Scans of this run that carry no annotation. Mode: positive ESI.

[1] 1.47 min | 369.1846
Mass & Abundance \\
62.928 & 1000 \\
64.927 & 503 \\
65.038 & 72 \\
67.054 & 76 \\
77.038 & 155 \\
79.053 & 87 \\
91.054 & 130 \\
158.963 & 303 \\
164.142 & 188 \\
174.937 & 96 \\

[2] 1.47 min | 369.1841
Mass & Abundance \\
62.929 & 1000 \\
64.927 & 375 \\
65.037 & 71 \\
67.053 & 73 \\
77.038 & 181 \\
79.054 & 105 \\
91.053 & 93 \\
158.962 & 344 \\
164.142 & 219 \\
174.937 & 71 \\

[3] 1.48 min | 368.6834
Mass & Abundance \\
62.928 & 1000 \\
64.926 & 536 \\
64.977 & 90 \\
65.038 & 87 \\
77.038 & 155 \\
79.054 & 99 \\
91.053 & 160 \\
158.963 & 343 \\
164.142 & 210 \\
174.938 & 74 \\

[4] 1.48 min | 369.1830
Mass & Abundance \\
62.929 & 1000 \\
64.926 & 479 \\
67.054 & 84 \\
77.038 & 155 \\
79.053 & 86 \\
91.053 & 128 \\
158.963 & 369 \\
164.142 & 185 \\
174.936 & 72 \\
190.911 & 68 \\

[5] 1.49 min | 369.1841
Mass & Abundance \\
62.928 & 1000 \\
64.926 & 444 \\
64.976 & 73 \\
67.054 & 86 \\
77.038 & 205 \\
81.068 & 92 \\
91.053 & 83 \\
158.963 & 321 \\
164.142 & 222 \\
190.911 & 98 \\

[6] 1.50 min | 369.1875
Mass & Abundance \\
62.929 & 1000 \\
64.926 & 465 \\
64.977 & 80 \\
67.054 & 83 \\
77.038 & 196 \\
79.054 & 109 \\
81.069 & 68 \\
91.053 & 165 \\
158.963 & 338 \\
164.142 & 167 \\

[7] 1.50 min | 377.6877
Mass & Abundance \\
62.928 & 1000 \\
64.926 & 415 \\
67.053 & 75 \\
77.038 & 120 \\
79.053 & 87 \\
81.069 & 64 \\
91.053 & 129 \\
158.963 & 323 \\
164.142 & 170 \\
174.938 & 66 \\

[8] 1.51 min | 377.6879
Mass & Abundance \\
62.928 & 1000 \\
64.926 & 349 \\
65.038 & 60 \\
67.053 & 61 \\
77.038 & 212 \\
79.054 & 99 \\
81.068 & 66 \\
91.053 & 112 \\
158.963 & 276 \\
164.141 & 189 \\

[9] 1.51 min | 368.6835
Mass & Abundance \\
62.928 & 1000 \\
64.927 & 443 \\
67.053 & 79 \\
77.038 & 166 \\
79.053 & 125 \\
91.052 & 83 \\
158.963 & 288 \\
164.142 & 187 \\
174.935 & 78 \\
190.909 & 74 \\

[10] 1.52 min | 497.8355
Mass & Abundance \\
62.928 & 1000 \\
64.927 & 424 \\
64.977 & 56 \\
67.053 & 72 \\
77.038 & 169 \\
79.054 & 91 \\
91.053 & 111 \\
158.963 & 303 \\
164.141 & 172 \\
444.307 & 80 \\

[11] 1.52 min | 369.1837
Mass & Abundance \\
62.928 & 1000 \\
64.926 & 424 \\
67.053 & 81 \\
77.038 & 176 \\
79.053 & 96 \\
81.070 & 56 \\
91.052 & 83 \\
158.963 & 276 \\
164.142 & 174 \\
190.911 & 47 \\

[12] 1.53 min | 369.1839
Mass & Abundance \\
62.928 & 1000 \\
64.926 & 408 \\
65.037 & 68 \\
67.053 & 82 \\
77.038 & 187 \\
79.053 & 69 \\
91.053 & 94 \\
158.963 & 293 \\
164.142 & 204 \\
174.938 & 67 \\

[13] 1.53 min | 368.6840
Mass & Abundance \\
62.928 & 1000 \\
64.926 & 411 \\
67.053 & 83 \\
77.038 & 173 \\
79.053 & 123 \\
81.069 & 69 \\
91.053 & 105 \\
158.962 & 316 \\
164.142 & 116 \\
190.911 & 72 \\

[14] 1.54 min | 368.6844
Mass & Abundance \\
62.928 & 1000 \\
64.926 & 414 \\
64.976 & 66 \\
67.054 & 84 \\
77.038 & 122 \\
79.053 & 83 \\
158.963 & 275 \\
164.142 & 151 \\
174.936 & 60 \\
190.911 & 72 \\

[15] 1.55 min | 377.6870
Mass & Abundance \\
62.928 & 1000 \\
64.927 & 404 \\
67.054 & 78 \\
77.038 & 138 \\
79.054 & 77 \\
81.069 & 76 \\
91.053 & 111 \\
105.068 & 61 \\
158.963 & 311 \\
164.143 & 110 \\

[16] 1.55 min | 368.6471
Mass & Abundance \\
62.922 & 1000 \\
64.920 & 427 \\
65.032 & 85 \\
67.047 & 85 \\
77.031 & 148 \\
79.046 & 75 \\
91.045 & 136 \\
158.947 & 367 \\
164.126 & 174 \\
174.920 & 80 \\

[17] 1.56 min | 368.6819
Mass & Abundance \\
62.928 & 1000 \\
64.926 & 483 \\
65.038 & 60 \\
67.053 & 64 \\
77.038 & 124 \\
79.053 & 69 \\
91.054 & 68 \\
158.963 & 268 \\
164.141 & 131 \\
174.937 & 66 \\

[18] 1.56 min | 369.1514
Mass & Abundance \\
62.923 & 1000 \\
64.921 & 440 \\
65.032 & 86 \\
67.047 & 85 \\
77.031 & 241 \\
81.062 & 54 \\
91.046 & 115 \\
158.949 & 290 \\
164.127 & 156 \\
174.921 & 63 \\

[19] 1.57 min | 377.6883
Mass & Abundance \\
62.928 & 1000 \\
64.926 & 485 \\
65.038 & 77 \\
67.054 & 78 \\
77.038 & 183 \\
79.053 & 110 \\
91.053 & 95 \\
93.068 & 90 \\
158.963 & 366 \\
164.142 & 177 \\

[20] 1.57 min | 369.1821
Mass & Abundance \\
62.929 & 1000 \\
64.926 & 429 \\
65.037 & 64 \\
67.054 & 90 \\
77.038 & 105 \\
79.053 & 86 \\
89.058 & 63 \\
91.054 & 111 \\
158.963 & 322 \\
164.142 & 178 \\

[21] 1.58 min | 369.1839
Mass & Abundance \\
62.929 & 1000 \\
64.927 & 445 \\
67.053 & 62 \\
70.063 & 58 \\
77.038 & 166 \\
79.053 & 67 \\
91.053 & 103 \\
158.963 & 345 \\
164.141 & 184 \\
174.936 & 68 \\

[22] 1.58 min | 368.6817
Mass & Abundance \\
62.929 & 1000 \\
64.926 & 347 \\
64.978 & 64 \\
77.038 & 158 \\
79.054 & 105 \\
91.054 & 75 \\
93.069 & 56 \\
158.963 & 313 \\
164.143 & 139 \\
174.935 & 68 \\

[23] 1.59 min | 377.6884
Mass & Abundance \\
62.928 & 1000 \\
64.927 & 411 \\
64.976 & 70 \\
65.038 & 79 \\
67.053 & 79 \\
77.038 & 151 \\
79.053 & 84 \\
91.053 & 119 \\
158.963 & 297 \\
164.142 & 155 \\

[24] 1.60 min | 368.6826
Mass & Abundance \\
62.928 & 1000 \\
64.926 & 424 \\
65.038 & 90 \\
67.054 & 53 \\
77.038 & 140 \\
79.053 & 94 \\
91.053 & 100 \\
97.064 & 52 \\
158.963 & 360 \\
164.142 & 130 \\

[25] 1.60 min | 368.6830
Mass & Abundance \\
62.928 & 1000 \\
64.927 & 375 \\
65.038 & 69 \\
67.053 & 102 \\
77.038 & 177 \\
79.054 & 124 \\
91.053 & 98 \\
158.963 & 365 \\
164.142 & 170 \\
174.937 & 64 \\

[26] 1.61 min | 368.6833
Mass & Abundance \\
62.928 & 1000 \\
64.927 & 320 \\
65.037 & 71 \\
77.038 & 155 \\
79.054 & 97 \\
81.068 & 69 \\
91.053 & 80 \\
158.963 & 323 \\
164.143 & 94 \\
190.911 & 62 \\

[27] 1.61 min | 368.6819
Mass & Abundance \\
62.929 & 1000 \\
64.926 & 351 \\
67.053 & 117 \\
69.069 & 61 \\
77.038 & 144 \\
79.054 & 93 \\
91.053 & 104 \\
158.962 & 289 \\
164.142 & 135 \\
174.936 & 70 \\

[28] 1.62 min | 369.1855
Mass & Abundance \\
62.928 & 1000 \\
64.927 & 462 \\
65.038 & 89 \\
67.054 & 119 \\
77.038 & 203 \\
79.054 & 98 \\
81.070 & 70 \\
91.053 & 76 \\
158.963 & 358 \\
164.142 & 176 \\

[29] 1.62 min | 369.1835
Mass & Abundance \\
62.928 & 1000 \\
64.927 & 424 \\
65.038 & 76 \\
67.054 & 100 \\
77.038 & 161 \\
79.054 & 118 \\
91.053 & 133 \\
158.963 & 389 \\
164.142 & 177 \\
174.937 & 85 \\

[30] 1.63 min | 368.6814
Mass & Abundance \\
62.928 & 1000 \\
64.927 & 476 \\
64.978 & 67 \\
67.053 & 85 \\
77.038 & 189 \\
79.054 & 121 \\
81.069 & 86 \\
91.054 & 97 \\
158.963 & 339 \\
164.142 & 155 \\

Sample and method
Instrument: 6540 Q-TOF LC/MS
Study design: Each run is a single purified toxin, so there are no biological comparison groups.
Preparation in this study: Purified toxin standards analysed by reverse-phase LC-MS/MS on an Agilent 6540 Q-TOF.
Run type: standard
Data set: MetaboLights MTBLS599 - GNPS Marine toxins spectral database for dereplication purpose
Keywords: GNPS Metabolomics MetaboLights
